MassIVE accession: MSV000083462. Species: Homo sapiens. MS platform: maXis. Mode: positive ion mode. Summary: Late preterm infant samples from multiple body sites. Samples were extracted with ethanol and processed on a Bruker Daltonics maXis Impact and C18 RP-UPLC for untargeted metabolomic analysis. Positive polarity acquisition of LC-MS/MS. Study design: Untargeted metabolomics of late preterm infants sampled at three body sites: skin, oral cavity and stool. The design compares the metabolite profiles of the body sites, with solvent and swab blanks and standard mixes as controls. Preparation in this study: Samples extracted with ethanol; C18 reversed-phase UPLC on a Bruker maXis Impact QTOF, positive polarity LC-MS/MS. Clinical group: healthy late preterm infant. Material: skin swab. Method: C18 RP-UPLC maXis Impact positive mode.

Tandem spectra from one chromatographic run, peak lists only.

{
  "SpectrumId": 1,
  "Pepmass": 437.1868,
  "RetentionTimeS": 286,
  "mass_to_charge": [133.104, 175.117, 235.138, 317.144, 377.165, 378.168, 435.172, 435.243, 435.282, 437.186],
  "intensity": [26, 98, 195, 61, 122, 40, 999, 141, 279, 113]
}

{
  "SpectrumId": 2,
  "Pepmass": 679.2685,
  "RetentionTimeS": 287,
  "mass_to_charge": [337.113, 338.116, 351.219, 353.238, 365.145, 366.148, 367.156, 369.206, 387.217, 677.402],
  "intensity": [613, 91, 25, 63, 999, 192, 33, 68, 59, 30]
}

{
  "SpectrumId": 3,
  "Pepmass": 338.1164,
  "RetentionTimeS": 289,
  "mass_to_charge": [149.061, 263.085, 336.229, 338.120],
  "intensity": [231, 197, 225, 999]
}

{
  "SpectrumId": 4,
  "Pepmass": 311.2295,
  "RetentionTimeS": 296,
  "mass_to_charge": [95.086, 105.035, 121.103, 137.099, 139.113, 147.119, 149.062, 151.113, 165.128, 293.219],
  "intensity": [66, 274, 69, 75, 65, 86, 999, 110, 63, 81]
}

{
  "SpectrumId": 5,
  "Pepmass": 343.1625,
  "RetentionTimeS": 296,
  "mass_to_charge": [95.049, 105.036, 106.040, 107.086, 145.104, 156.180, 163.078, 164.084, 285.103],
  "intensity": [112, 999, 98, 55, 68, 140, 996, 95, 63]
}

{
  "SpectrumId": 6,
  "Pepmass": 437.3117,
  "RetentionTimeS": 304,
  "mass_to_charge": [123.058, 124.089, 141.069, 202.165, 204.048, 215.026, 246.151, 435.230, 435.283, 437.313],
  "intensity": [114, 69, 121, 46, 70, 45, 50, 132, 999, 323]
}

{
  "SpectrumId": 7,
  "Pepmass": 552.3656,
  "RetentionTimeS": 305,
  "mass_to_charge": [249.119, 290.221, 335.192, 337.114, 382.270, 549.319, 549.388, 550.352, 550.388, 552.369],
  "intensity": [77, 253, 125, 148, 89, 144, 306, 89, 124, 999]
}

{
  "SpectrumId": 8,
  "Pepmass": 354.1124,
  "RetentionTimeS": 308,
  "mass_to_charge": [197.018, 354.113],
  "intensity": [573, 999]
}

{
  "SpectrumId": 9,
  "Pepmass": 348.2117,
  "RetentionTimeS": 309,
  "mass_to_charge": [105.035, 113.061, 114.066, 121.031, 149.064, 150.067, 165.059, 215.030],
  "intensity": [100, 999, 59, 304, 451, 52, 449, 68]
}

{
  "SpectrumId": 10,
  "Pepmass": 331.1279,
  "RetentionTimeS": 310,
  "mass_to_charge": [84.082, 95.050, 95.086, 105.036, 106.040, 113.061, 121.031, 149.063, 150.067, 165.058],
  "intensity": [31, 48, 25, 265, 21, 65, 247, 999, 102, 176]
}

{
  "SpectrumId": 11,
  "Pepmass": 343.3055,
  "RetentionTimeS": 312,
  "mass_to_charge": [105.036, 163.080, 183.180, 240.239, 241.242],
  "intensity": [147, 146, 52, 999, 192]
}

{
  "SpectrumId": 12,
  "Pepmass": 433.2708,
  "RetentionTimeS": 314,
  "mass_to_charge": [107.089, 125.100, 133.106, 139.052, 141.068, 189.120, 245.150, 417.279, 431.256, 433.269],
  "intensity": [203, 295, 176, 405, 220, 240, 345, 196, 485, 999]
}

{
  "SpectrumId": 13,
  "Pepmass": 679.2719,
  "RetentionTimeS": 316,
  "mass_to_charge": [337.115, 338.111, 339.121, 351.220, 353.109, 353.204, 365.145, 365.205, 366.148, 387.177],
  "intensity": [765, 74, 33, 31, 166, 52, 999, 34, 230, 48]
}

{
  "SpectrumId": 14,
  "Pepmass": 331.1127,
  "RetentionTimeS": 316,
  "mass_to_charge": [105.036, 105.072, 106.039, 121.032, 125.099, 149.064, 150.067, 161.076, 165.057, 197.031],
  "intensity": [214, 66, 32, 41, 46, 999, 89, 110, 87, 29]
}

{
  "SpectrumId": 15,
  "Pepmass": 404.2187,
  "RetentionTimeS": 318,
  "mass_to_charge": [93.072, 105.072, 106.076, 111.047, 119.052, 121.068, 122.072, 129.057, 147.070, 166.044],
  "intensity": [183, 999, 65, 82, 65, 902, 65, 114, 98, 39]
}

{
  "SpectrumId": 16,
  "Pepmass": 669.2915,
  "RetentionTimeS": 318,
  "mass_to_charge": [227.148, 337.115, 353.110, 409.174, 429.204, 489.227, 549.244, 609.265, 610.274, 669.291],
  "intensity": [217, 457, 348, 235, 135, 137, 361, 540, 212, 999]
}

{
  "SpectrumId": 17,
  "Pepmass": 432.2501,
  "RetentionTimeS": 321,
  "mass_to_charge": [97.103, 105.073, 121.043, 121.066, 125.100, 127.113, 135.119, 139.054, 140.058, 417.289],
  "intensity": [52, 93, 146, 88, 95, 35, 45, 999, 41, 90]
}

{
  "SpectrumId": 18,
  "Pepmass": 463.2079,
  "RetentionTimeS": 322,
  "mass_to_charge": [149.064, 153.133, 227.132, 243.092, 263.092, 347.122, 446.332, 460.292, 461.298, 463.207],
  "intensity": [51, 56, 83, 98, 52, 174, 54, 53, 149, 999]
}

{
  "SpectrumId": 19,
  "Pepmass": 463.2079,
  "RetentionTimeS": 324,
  "mass_to_charge": [125.099, 143.005, 243.093, 341.165, 347.121, 460.351, 461.264, 461.301, 463.206],
  "intensity": [50, 49, 127, 81, 95, 61, 98, 90, 999]
}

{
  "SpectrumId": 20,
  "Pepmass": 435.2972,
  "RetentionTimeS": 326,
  "mass_to_charge": [83.087, 111.082, 121.042, 121.065, 139.053, 140.057, 157.090, 417.288, 433.267, 435.297],
  "intensity": [42, 32, 162, 23, 999, 58, 23, 73, 63, 653]
}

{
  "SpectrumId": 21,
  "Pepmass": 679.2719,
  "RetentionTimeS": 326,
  "mass_to_charge": [335.227, 337.116, 338.118, 351.231, 365.146, 366.151, 367.155, 385.203, 409.175, 677.397],
  "intensity": [43, 516, 82, 34, 999, 263, 35, 54, 44, 39]
}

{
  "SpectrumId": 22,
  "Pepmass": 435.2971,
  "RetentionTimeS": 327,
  "mass_to_charge": [111.084, 121.042, 139.054, 140.057, 417.287, 433.271, 435.297],
  "intensity": [33, 150, 999, 64, 76, 59, 528]
}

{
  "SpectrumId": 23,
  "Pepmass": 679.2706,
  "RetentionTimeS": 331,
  "mass_to_charge": [337.114, 338.118, 351.228, 365.147, 366.149, 367.153, 371.221, 385.200, 389.231, 677.412],
  "intensity": [514, 131, 52, 999, 196, 42, 39, 48, 30, 31]
}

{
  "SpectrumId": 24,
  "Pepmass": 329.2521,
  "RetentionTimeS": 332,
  "mass_to_charge": [84.045, 93.074, 105.037, 130.054, 147.081, 149.064, 200.204, 247.213, 265.221, 293.222],
  "intensity": [79, 76, 285, 268, 101, 999, 48, 64, 84, 55]
}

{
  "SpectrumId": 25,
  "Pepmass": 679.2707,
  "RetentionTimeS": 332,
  "mass_to_charge": [335.230, 337.115, 338.119, 351.225, 365.147, 366.152, 367.192, 385.200, 409.176, 677.425],
  "intensity": [29, 581, 111, 45, 999, 255, 35, 76, 35, 34]
}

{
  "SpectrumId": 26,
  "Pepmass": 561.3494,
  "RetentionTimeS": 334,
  "mass_to_charge": [125.100, 189.118, 213.117, 227.136, 355.225, 371.214, 373.237, 543.345, 559.339, 561.354],
  "intensity": [151, 121, 262, 163, 133, 135, 137, 134, 326, 999]
}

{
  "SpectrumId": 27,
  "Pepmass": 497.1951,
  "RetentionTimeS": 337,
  "mass_to_charge": [109.105, 125.098, 133.090, 233.087, 381.106, 495.276, 495.332, 495.388, 497.195],
  "intensity": [55, 59, 63, 171, 102, 53, 97, 70, 999]
}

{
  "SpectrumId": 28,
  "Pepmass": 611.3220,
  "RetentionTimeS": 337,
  "mass_to_charge": [211.101, 227.133, 401.230, 423.210, 424.215, 437.228, 438.231, 609.299, 609.349, 611.323],
  "intensity": [50, 55, 33, 193, 45, 115, 33, 28, 34, 999]
}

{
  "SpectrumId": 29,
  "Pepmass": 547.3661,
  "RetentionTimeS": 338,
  "mass_to_charge": [125.097, 143.106, 189.118, 233.083, 245.148, 337.115, 338.116, 387.247, 433.301, 545.361],
  "intensity": [122, 71, 121, 128, 80, 999, 260, 124, 67, 382]
}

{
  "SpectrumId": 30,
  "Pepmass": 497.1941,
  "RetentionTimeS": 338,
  "mass_to_charge": [107.088, 149.097, 233.085, 234.092, 381.107, 382.112, 495.334, 497.194],
  "intensity": [24, 20, 240, 16, 214, 63, 31, 999]
}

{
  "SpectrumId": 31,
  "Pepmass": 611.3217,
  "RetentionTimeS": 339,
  "mass_to_charge": [189.116, 211.104, 227.132, 337.119, 423.211, 424.218, 437.228, 608.356, 609.343, 611.321],
  "intensity": [40, 43, 72, 89, 244, 45, 83, 43, 87, 999]
}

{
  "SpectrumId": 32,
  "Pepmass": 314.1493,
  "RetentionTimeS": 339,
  "mass_to_charge": [95.087, 105.036, 109.103, 149.064, 150.066, 249.072],
  "intensity": [29, 343, 25, 999, 101, 22]
}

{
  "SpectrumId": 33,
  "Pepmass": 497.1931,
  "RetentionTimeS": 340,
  "mass_to_charge": [149.061, 157.089, 233.086, 234.088, 277.077, 305.111, 381.106, 382.107, 495.279, 497.193],
  "intensity": [17, 17, 302, 40, 29, 26, 309, 96, 17, 999]
}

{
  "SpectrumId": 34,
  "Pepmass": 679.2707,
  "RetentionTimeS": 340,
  "mass_to_charge": [227.137, 337.116, 338.119, 365.147, 366.151, 367.155, 371.219, 385.209, 493.257, 677.381],
  "intensity": [45, 500, 95, 999, 226, 40, 29, 34, 34, 34]
}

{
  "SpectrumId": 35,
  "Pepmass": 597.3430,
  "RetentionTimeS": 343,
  "mass_to_charge": [189.119, 211.100, 227.134, 387.256, 409.233, 410.232, 437.230, 594.364, 595.364, 597.345],
  "intensity": [54, 55, 76, 46, 229, 48, 117, 44, 291, 999]
}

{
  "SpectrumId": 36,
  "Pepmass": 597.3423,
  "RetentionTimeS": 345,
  "mass_to_charge": [125.099, 189.116, 211.100, 227.136, 387.246, 409.236, 437.225, 594.360, 595.361, 597.344],
  "intensity": [99, 91, 82, 81, 67, 142, 61, 69, 719, 999]
}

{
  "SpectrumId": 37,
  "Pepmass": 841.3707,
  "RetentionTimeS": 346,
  "mass_to_charge": [279.189, 339.208, 399.230, 601.280, 661.300, 721.329, 722.327, 781.346, 782.353, 841.372],
  "intensity": [36, 79, 40, 38, 78, 156, 75, 395, 151, 999]
}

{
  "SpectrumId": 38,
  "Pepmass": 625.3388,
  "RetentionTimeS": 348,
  "mass_to_charge": [211.100, 227.134, 437.227, 438.232, 478.004, 540.024, 558.033, 622.047, 623.050, 625.339],
  "intensity": [52, 40, 200, 49, 48, 133, 41, 999, 253, 688]
}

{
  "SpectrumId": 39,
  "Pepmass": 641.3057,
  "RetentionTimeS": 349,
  "mass_to_charge": [227.136, 245.079, 263.090, 301.105, 415.176, 453.194, 454.196, 471.205, 639.361, 641.305],
  "intensity": [482, 89, 156, 89, 149, 732, 174, 408, 90, 999]
}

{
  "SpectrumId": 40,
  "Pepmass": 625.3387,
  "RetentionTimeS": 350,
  "mass_to_charge": [310.189, 437.230, 476.010, 478.004, 540.024, 541.027, 558.035, 622.048, 623.051, 625.339],
  "intensity": [29, 81, 27, 45, 107, 31, 35, 999, 261, 282]
}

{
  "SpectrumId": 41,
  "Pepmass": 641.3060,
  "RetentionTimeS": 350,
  "mass_to_charge": [227.136, 245.080, 263.090, 335.232, 415.179, 453.194, 454.201, 471.210, 639.360, 641.304],
  "intensity": [398, 157, 204, 96, 178, 534, 226, 285, 201, 999]
}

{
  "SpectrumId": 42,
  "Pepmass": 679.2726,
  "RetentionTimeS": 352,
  "mass_to_charge": [227.136, 337.116, 338.121, 365.149, 366.154, 367.156, 367.223, 493.258, 677.349, 677.459],
  "intensity": [70, 469, 95, 999, 220, 40, 41, 53, 38, 63]
}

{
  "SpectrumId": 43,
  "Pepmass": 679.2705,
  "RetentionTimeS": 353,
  "mass_to_charge": [227.137, 335.232, 337.116, 338.120, 365.148, 365.201, 366.149, 367.155, 367.221, 677.481],
  "intensity": [46, 77, 514, 97, 999, 55, 275, 58, 71, 48]
}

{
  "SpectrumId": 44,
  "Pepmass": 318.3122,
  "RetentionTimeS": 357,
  "mass_to_charge": [105.036, 106.040, 133.106, 149.064, 150.068, 151.070, 165.130, 215.030],
  "intensity": [398, 213, 32, 999, 926, 83, 20, 28]
}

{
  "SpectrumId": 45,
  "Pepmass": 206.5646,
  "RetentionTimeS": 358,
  "mass_to_charge": [77.041, 95.052, 105.038, 106.043, 117.006, 150.989, 160.996, 179.008, 180.013, 197.019],
  "intensity": [137, 250, 999, 66, 72, 125, 228, 523, 90, 731]
}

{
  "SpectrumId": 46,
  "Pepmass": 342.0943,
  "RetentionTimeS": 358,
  "mass_to_charge": [105.037, 149.064, 150.989, 163.081, 169.000, 195.017, 212.992, 239.009, 265.019, 283.037],
  "intensity": [999, 699, 191, 88, 79, 89, 176, 200, 80, 241]
}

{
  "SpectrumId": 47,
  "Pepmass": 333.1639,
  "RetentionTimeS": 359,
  "mass_to_charge": [105.036, 106.039, 149.064, 150.068, 179.008, 197.019, 215.030],
  "intensity": [290, 23, 999, 113, 27, 47, 77]
}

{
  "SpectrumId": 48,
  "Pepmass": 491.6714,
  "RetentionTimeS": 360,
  "mass_to_charge": [105.036, 149.064, 215.030, 285.075, 334.107, 335.110, 371.093, 389.104, 475.122, 476.125],
  "intensity": [298, 535, 100, 82, 999, 119, 125, 87, 283, 74]
}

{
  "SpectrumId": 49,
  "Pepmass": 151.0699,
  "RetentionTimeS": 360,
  "mass_to_charge": [77.040, 78.044, 95.051, 96.055, 105.038, 106.041, 149.064],
  "intensity": [195, 23, 321, 41, 999, 143, 184]
}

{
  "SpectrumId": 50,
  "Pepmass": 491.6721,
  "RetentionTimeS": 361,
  "mass_to_charge": [105.036, 149.064, 215.031, 285.075, 334.108, 335.111, 371.094, 389.104, 475.123, 476.126],
  "intensity": [345, 583, 116, 94, 999, 115, 128, 95, 287, 77]
}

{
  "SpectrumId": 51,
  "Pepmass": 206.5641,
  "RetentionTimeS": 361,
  "mass_to_charge": [77.040, 95.052, 105.038, 106.045, 150.987, 160.996, 168.997, 179.008, 197.019, 198.021],
  "intensity": [81, 262, 999, 112, 197, 151, 135, 565, 612, 81]
}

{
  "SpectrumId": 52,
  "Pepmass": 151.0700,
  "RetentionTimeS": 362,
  "mass_to_charge": [77.040, 95.051, 96.055, 105.038, 106.041, 149.065],
  "intensity": [199, 293, 33, 999, 163, 186]
}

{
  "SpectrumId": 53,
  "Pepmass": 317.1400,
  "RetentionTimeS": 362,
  "mass_to_charge": [105.036, 106.040, 149.064, 150.068],
  "intensity": [330, 26, 999, 100]
}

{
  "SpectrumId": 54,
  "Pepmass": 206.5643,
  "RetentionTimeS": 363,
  "mass_to_charge": [77.040, 95.050, 105.037, 117.006, 150.989, 160.998, 179.007, 197.019, 198.024],
  "intensity": [182, 166, 999, 81, 143, 248, 555, 932, 76]
}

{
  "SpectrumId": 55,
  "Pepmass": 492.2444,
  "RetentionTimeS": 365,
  "mass_to_charge": [105.036, 149.065, 197.019, 215.030, 285.074, 334.108, 335.111, 371.094, 389.104, 475.123],
  "intensity": [266, 467, 54, 94, 79, 999, 94, 103, 99, 231]
}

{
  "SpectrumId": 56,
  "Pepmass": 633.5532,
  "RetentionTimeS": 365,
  "mass_to_charge": [149.064, 150.068, 245.236, 263.246, 281.258, 299.269, 315.134, 318.312, 334.106, 337.116],
  "intensity": [999, 113, 54, 76, 133, 88, 39, 50, 32, 36]
}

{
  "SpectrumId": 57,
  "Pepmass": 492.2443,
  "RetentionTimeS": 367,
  "mass_to_charge": [105.036, 149.065, 215.031, 285.076, 334.109, 335.111, 371.094, 389.105, 475.124, 476.127],
  "intensity": [287, 515, 101, 85, 999, 89, 117, 86, 246, 67]
}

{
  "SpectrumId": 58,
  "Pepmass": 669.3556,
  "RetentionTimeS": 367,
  "mass_to_charge": [353.093, 353.211, 355.229, 371.224, 373.240, 374.242, 391.251, 392.255, 667.336, 669.351],
  "intensity": [189, 51, 124, 179, 999, 239, 313, 61, 48, 185]
}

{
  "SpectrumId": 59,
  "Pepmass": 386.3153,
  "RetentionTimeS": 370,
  "mass_to_charge": [85.105, 95.090, 113.074, 114.059, 115.090, 116.073, 159.082, 160.084, 211.213, 228.243],
  "intensity": [46, 58, 492, 80, 76, 40, 999, 46, 121, 53]
}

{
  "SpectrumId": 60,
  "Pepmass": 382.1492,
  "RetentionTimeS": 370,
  "mass_to_charge": [113.073, 115.090, 149.064, 159.082, 382.150],
  "intensity": [239, 113, 108, 616, 999]
}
